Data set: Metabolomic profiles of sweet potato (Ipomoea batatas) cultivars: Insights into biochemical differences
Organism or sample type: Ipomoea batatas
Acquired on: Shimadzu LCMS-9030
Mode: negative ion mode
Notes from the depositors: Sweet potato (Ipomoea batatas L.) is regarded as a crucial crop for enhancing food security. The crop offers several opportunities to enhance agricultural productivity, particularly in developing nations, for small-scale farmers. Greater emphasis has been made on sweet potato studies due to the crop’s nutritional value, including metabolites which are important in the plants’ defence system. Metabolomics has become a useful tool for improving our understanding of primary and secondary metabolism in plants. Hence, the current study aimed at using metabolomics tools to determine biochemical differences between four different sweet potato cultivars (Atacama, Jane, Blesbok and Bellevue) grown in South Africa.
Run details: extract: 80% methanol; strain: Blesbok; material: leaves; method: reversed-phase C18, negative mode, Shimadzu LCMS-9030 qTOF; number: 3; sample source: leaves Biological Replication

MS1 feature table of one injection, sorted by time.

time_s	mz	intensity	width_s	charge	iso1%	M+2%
272	209.0948	1.6e3	6	-	-	-
272	515.2672	1.4e3	1	-	-	-
272	491.2869	1.1e3	7	-	-	-
272	448.2346	2.4e3	4	-	-	-
272	665.3204	1.6e3	4	-	-	-
272	437.1567	1.4e3	3	-	-	-
272	546.2326	1.1e3	5	-	-	-
272	371.1654	9.2e2	6	-	-	-
273	623.3292	1.8e3	10	-	-	-
273	317.1046	1.4e3	5	-	-	-
273	565.2600	3.4e3	5	1	40	-
273	395.2058	2.4e3	6	-	-	-
273	631.3349	1.5e3	9	-	-	-
273	193.0869	1.6e3	4	-	-	-
273	363.1942	1.5e3	7	-	-	-
273	297.1214	1.2e3	4	-	-	-
273	600.2960	1.1e3	5	-	-	-
274	443.2293	2.0e3	10	1	31	-
274	296.1254	2.1e3	5	-	-	-
274	521.2331	2.3e3	5	1	30	-
274	525.1993	9.7e2	4	-	-	-
274	567.2579	1.1e3	7	-	-	-
274	436.1750	1.1e3	5	-	-	-
274	757.3888	2.0e3	5	1	39	-
274	615.2937	1.1e3	4	-	-	-
274	576.2722	1.0e3	2	-	-	-
274	643.2424	9.9e2	1	-	-	-
274	701.2816	9.9e2	10	-	-	-
275	515.2836	1.3e3	6	-	-	-
275	577.3238	1.1e3	12	-	-	-
275	587.3084	9.2e2	11	-	-	-
275	620.2991	1.5e3	3	-	-	-
275	661.2510	1.8e3	7	-	-	-
275	315.1275	1.1e3	6	-	-	-
275	741.2420	1.2e3	8	-	-	-
275	657.2607	1.0e3	7	-	-	-
276	549.1979	1.0e3	8	-	-	-
276	647.4256	1.0e3	2	-	-	-
276	671.4018	1.0e3	5	-	-	-
276	708.3539	1.0e3	9	-	-	-
276	753.3568	3.6e3	9	-	-	-
276	491.1933	1.8e3	5	-	-	-
276	241.0494	1.3e3	5	-	-	-
276	598.2813	2.9e3	5	1	56	-
276	562.2749	2.3e3	5	-	-	-
276	416.2067	2.0e3	5	-	-	-
276	620.2911	1.8e3	2	-	-	-
276	517.2091	1.1e3	14	1	44	-
276	561.1990	2.3e3	8	-	-	-
276	743.3262	2.1e3	9	-	-	-
276	481.2124	1.8e3	6	-	-	-
276	613.3010	1.7e3	11	-	-	-
276	579.2037	9.3e2	2	-	-	-
277	754.3604	1.7e3	7	-	-	-
277	678.2417	1.7e3	2	-	-	-
277	533.2050	1.5e3	6	-	-	-
277	641.2700	1.1e3	2	-	-	-
277	669.3878	1.1e3	7	-	-	-
277	727.2663	1.0e3	5	-	-	-
277	707.3504	2.1e3	9	-	-	-
277	605.2902	1.6e3	12	-	-	-
277	705.2397	1.1e3	4	-	-	-
277	597.2455	1.1e3	2	-	-	-
277	741.3147	1.1e3	4	-	-	-
277	481.2341	1.1e3	5	-	-	-
277	319.1225	1.1e3	10	-	-	-
277	727.2595	9.2e2	1	-	-	-
278	751.3412	2.2e3	10	1	36	-
278	677.2476	2.3e3	6	1	59	-
278	537.2830	1.4e3	4	-	-	-
278	873.3998	9.1e2	3	-	-	-
278	669.2556	2.2e3	11	1	43	-
278	475.1988	1.1e3	5	-	-	-
278	650.2815	9.7e2	6	-	-	-
278	637.2419	1.7e3	5	-	-	-
278	195.1389	1.3e3	6	-	-	-
278	721.2651	1.2e3	2	-	-	-
278	710.2371	1.1e3	4	1	62	73
279	578.1954	1.5e3	8	-	-	-
279	720.2656	1.4e3	6	-	-	-
279	657.2196	1.3e3	5	1	46	-
279	770.2592	1.2e3	4	-	-	-
279	719.2585	1.1e3	3	-	-	-
279	771.2599	9.6e2	3	-	-	-
279	428.1756	2.1e3	6	-	-	-
279	493.2268	1.7e3	2	-	-	-
279	888.4175	1.6e3	4	-	-	-
279	349.1248	1.5e3	5	-	-	-
279	659.2332	1.4e3	5	-	-	-
279	889.4258	1.7e3	5	-	-	-
279	183.1388	1.6e3	5	-	-	-
279	887.4097	1.1e3	5	-	-	-
279	642.2796	9.4e2	4	-	-	-
279	567.3047	9.1e2	3	-	-	-
279	215.1553	1.5e3	4	-	-	-
279	539.2793	1.2e3	6	-	-	-
280	875.4148	1.8e3	7	-	-	-
280	579.2571	2.3e3	2	-	-	-
280	647.4100	1.0e3	5	-	-	-
280	483.2012	9.3e2	5	-	-	-
